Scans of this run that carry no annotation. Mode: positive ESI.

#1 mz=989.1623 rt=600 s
989.1657 100%
986.6863 27%
987.2028 24%
986.1857 23%
87.0439 10%
965.6466 8%
966.1711 4%
175.1281 4%
117.0920 3%
966.6634 3%
273.1873 3%
203.1261 3%
101.0960 3%
987.4724 3%
81.0304 2%
313.1938 2%
987.0963 2%
967.1745 2%

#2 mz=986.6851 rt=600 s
986.6912 100%
87.0440 49%
175.1357 36%
966.1567 25%
965.6644 22%
983.6873 15%
966.6639 14%
233.1758 14%
117.0895 13%
967.1609 10%
186.1256 9%
984.7239 8%
371.7635 8%
261.1613 7%
765.4987 7%
967.6606 6%
203.1335 6%
942.6674 6%

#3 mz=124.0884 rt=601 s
124.0860 100%
116.9697 2%

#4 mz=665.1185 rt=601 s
186.1245 100%
81.0313 97%
117.0910 83%
663.4681 70%
87.0451 67%
175.1311 61%
215.1476 58%
244.1662 46%
273.1807 45%
661.4565 44%
267.1777 43%
389.2562 40%
233.1733 39%
176.1328 32%
291.2208 32%
372.2403 32%
287.1799 29%
101.0724 28%

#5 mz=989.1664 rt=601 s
989.1642 100%
986.1829 28%
986.6838 27%
987.2011 23%
87.0438 12%
966.1696 7%
965.6560 4%
117.0904 4%
175.1347 3%
966.6747 3%
81.0319 3%
984.7169 2%
967.1754 2%
987.6157 2%
985.2415 2%
986.5590 2%
329.1907 2%
255.1570 2%

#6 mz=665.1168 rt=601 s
87.0445 100%
663.4653 78%
233.1722 61%
175.1335 54%
81.0310 40%
660.1246 35%
665.1170 33%
117.0909 27%
662.4375 24%
447.2893 24%
302.2102 23%
515.3250 23%
257.1605 22%
186.1205 20%
337.1017 19%
99.0802 19%
244.1655 19%
273.1867 19%

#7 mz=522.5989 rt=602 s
522.5970 100%
520.5726 2%
270.3168 2%
268.2659 2%
216.9254 2%
190.9035 2%
267.2812 1%
213.0556 1%
443.8333 1%
368.6710 1%
191.1267 1%
298.3399 1%
463.2634 1%
247.1489 1%
455.9551 1%
520.4431 1%
200.1202 1%
496.0046 1%

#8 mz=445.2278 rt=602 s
443.3351 100%
286.1292 29%
346.1910 23%
226.9478 22%
259.0872 20%
399.2377 19%
300.1509 19%
390.1692 18%
426.2901 16%
333.1166 15%
442.3679 15%
443.2555 13%
107.9664 13%
140.0136 13%
273.0242 13%
343.1718 13%
90.9805 12%
227.0210 12%

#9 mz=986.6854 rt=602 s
986.6826 100%
87.0437 68%
966.1630 49%
965.6550 30%
966.6570 28%
967.1706 25%
175.1342 24%
984.2079 23%
203.1278 19%
983.7161 17%
591.3690 15%
984.6888 14%
984.7275 14%
81.0317 13%
157.1058 13%
389.2538 13%
261.1736 13%
881.5937 10%

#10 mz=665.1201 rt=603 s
87.0437 100%
117.0900 54%
244.1651 41%
186.1246 37%
175.1359 35%
81.0323 33%
200.1202 31%
389.2520 30%
215.1504 28%
663.4263 28%
429.2802 24%
233.1780 23%
660.4617 23%
267.1813 22%
325.2170 20%
662.4954 19%
287.1847 18%

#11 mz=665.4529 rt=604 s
665.4513 100%
117.0912 73%
81.0316 69%
87.0428 58%
186.1290 50%
200.1205 49%
247.8286 46%
175.1343 45%
663.4549 43%
244.1726 42%
286.8573 34%
302.2051 33%
267.1761 32%
203.1280 27%
233.1767 26%
229.1401 25%
287.1805 24%
306.2078 22%

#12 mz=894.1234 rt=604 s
894.1226 100%
891.1404 39%
891.6356 16%
814.5315 10%
729.0034 10%
892.1313 10%
469.3220 8%
815.5587 8%
795.5312 7%
99.0793 7%
157.1174 7%
344.8961 7%
215.1635 7%
431.3102 6%
496.3480 6%
487.3227 6%
148.9406 5%
848.4813 5%

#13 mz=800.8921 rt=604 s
800.8831 100%
87.0419 76%
117.0892 58%
101.0962 41%
417.2438 35%
200.1203 34%
713.3793 31%
582.7101 29%
798.1992 29%
798.7426 29%
675.4351 28%
365.1251 27%
779.8611 27%
719.4828 26%
798.8893 26%
214.1630 25%
503.3391 25%
655.4321 25%

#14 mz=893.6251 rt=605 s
893.6151 100%
891.6335 16%
891.1406 15%
226.9556 9%
101.0988 7%
429.2809 7%
229.1398 6%
533.3255 6%
157.1165 6%
891.5788 6%
835.5709 5%
117.0932 5%
322.7249 5%
704.5138 5%
764.5363 4%
873.9042 4%
101.0699 4%
825.4315 4%

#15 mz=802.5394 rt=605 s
802.5392 100%
87.0446 26%
117.0918 14%
800.8973 13%
800.0497 11%
799.2355 8%
800.5522 8%
528.3758 8%
563.3860 7%
798.8986 7%
677.4470 7%
749.8472 7%
661.4654 6%
713.4946 6%
115.0746 6%
698.4734 6%
800.8436 6%
681.0296 6%

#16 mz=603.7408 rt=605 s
603.7424 100%
601.4600 40%
601.5609 36%
391.2621 25%
589.3610 25%
601.4263 23%
157.1207 22%
369.9503 21%
418.2930 21%
461.0769 21%
233.1462 20%
549.2397 20%
311.1905 19%
512.4173 19%
562.9260 19%
264.1851 18%
367.1638 18%
594.9235 18%

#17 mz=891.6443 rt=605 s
891.6423 100%
99.0799 31%
117.0919 21%
887.6107 20%
545.3719 18%
206.1378 16%
157.1242 16%
128.1522 16%
337.1024 16%
757.5463 15%
273.2091 14%
107.9640 14%
296.1936 14%
215.1646 13%
302.7112 13%
323.8952 12%
873.5678 11%
380.2452 11%

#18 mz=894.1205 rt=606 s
894.1226 100%
891.6350 12%
891.1385 11%
99.0793 10%
892.1362 9%
87.0449 6%
527.3441 5%
891.7589 5%
840.9157 5%
337.0968 4%
892.5960 4%
892.3575 4%
124.9811 4%
737.5161 4%
100.0850 4%
554.3878 4%
353.2378 4%
189.0504 3%

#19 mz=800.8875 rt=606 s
800.8954 100%
798.8978 44%
229.1481 44%
355.2416 40%
797.5247 39%
175.1400 38%
87.0431 37%
796.8016 37%
115.0749 36%
767.5367 36%
258.1642 35%
99.0823 32%
714.5201 32%
117.0888 32%
203.1303 30%
786.8705 30%
295.8501 29%
288.1987 28%

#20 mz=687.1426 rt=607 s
685.4374 100%
687.1377 72%
684.8059 11%
667.7866 10%
683.9459 9%
667.4578 9%
87.0433 8%
683.4493 8%
306.9037 7%
684.7076 7%
175.1235 6%
200.1261 6%
684.4710 6%
652.7007 5%
668.1237 5%
685.1495 5%
81.0243 4%
338.1086 4%

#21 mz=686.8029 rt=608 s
686.8005 100%
117.0928 13%
233.1694 12%
175.1333 10%
337.0990 10%
685.1749 9%
243.1595 8%
684.4522 8%
679.8109 8%
667.4443 8%
115.0725 7%
81.0285 7%
683.9927 7%
331.2042 7%
366.1551 7%
389.2523 7%
668.1089 7%
673.3427 7%

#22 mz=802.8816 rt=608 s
802.8766 100%
801.2137 41%
800.8932 39%
800.5580 31%
87.0415 16%
800.0314 14%
799.5157 11%
800.2341 11%
787.1851 9%
787.5338 9%
291.2244 8%
712.7357 7%
538.8455 7%
255.1566 7%
291.0953 7%
501.3205 6%
557.1088 6%
683.5841 6%

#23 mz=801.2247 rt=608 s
801.2173 100%
799.2401 35%
798.8914 27%
799.5537 23%
87.0430 22%
200.1271 20%
200.1012 18%
648.1109 17%
203.1171 14%
417.2574 14%
414.2769 14%
117.0908 13%
447.7868 12%
298.2068 12%
475.2901 12%
306.2122 12%
799.6116 12%
337.1036 11%

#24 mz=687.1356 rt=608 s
687.1379 100%
685.4347 82%
186.1238 8%
685.1597 7%
81.0311 6%
175.1324 6%
117.0914 6%
325.2238 5%
684.4872 5%
684.8163 5%
244.1582 5%
157.1023 4%
215.1431 4%
603.4030 4%
276.8405 4%
313.1961 4%
516.3478 3%
240.9056 3%

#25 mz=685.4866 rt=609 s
117.0898 100%
244.1634 69%
200.1154 41%
337.1015 41%
102.0731 39%
215.1449 36%
81.0292 35%
683.5039 33%
273.1721 32%
331.7295 32%
429.2756 29%
504.1054 29%
683.9667 29%
291.2220 27%
233.1762 26%
648.1957 26%

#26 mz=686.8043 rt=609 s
686.8011 100%
117.0908 16%
685.1503 11%
186.1292 8%
684.4844 8%
683.4445 8%
81.0302 7%
175.1310 6%
233.1713 5%
683.9590 5%
684.4485 5%
273.1877 5%
306.2042 5%
185.1217 4%
337.1126 4%
305.8665 4%
684.8104 4%
680.1412 4%

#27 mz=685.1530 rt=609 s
175.1326 100%
233.1779 89%
685.1476 71%
81.0312 69%
215.1414 66%
87.0430 56%
247.8292 50%
302.2153 48%
582.3790 47%
683.4440 47%
552.3342 46%
244.1662 42%
186.1199 40%
655.6556 39%
316.7324 36%
621.4200 34%
681.4594 33%
487.3209 32%

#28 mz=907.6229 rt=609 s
907.6228 100%
905.1441 32%
904.6056 20%
905.6406 17%
903.1238 16%
873.5858 13%
187.0775 13%
87.0476 12%
903.6069 11%
905.0900 10%
885.1226 10%
863.5723 9%
101.0593 9%
99.0836 9%
769.5042 9%
905.5667 8%
428.3209 8%
577.0003 8%

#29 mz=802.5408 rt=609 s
802.5381 100%
800.5529 26%
800.8972 24%
87.0420 18%
799.2351 13%
374.2499 11%
799.5654 11%
417.2415 9%
117.0904 8%
382.6506 8%
115.0773 8%
157.1199 8%
175.1354 8%
229.1407 7%
394.7339 7%
515.3204 7%
591.3647 7%
719.5042 7%

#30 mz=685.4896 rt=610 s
81.0326 100%
117.0900 99%
682.1339 58%
175.1354 49%
331.2260 49%
186.1253 45%
662.4850 43%
430.2849 41%
156.9865 39%
678.1516 35%
115.0742 34%
176.1395 34%
215.1456 33%
316.2022 33%
661.4426 33%
389.2687 32%
273.1807 31%

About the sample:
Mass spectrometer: maXis
Run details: run type: blank
Data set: Danone fermentation study
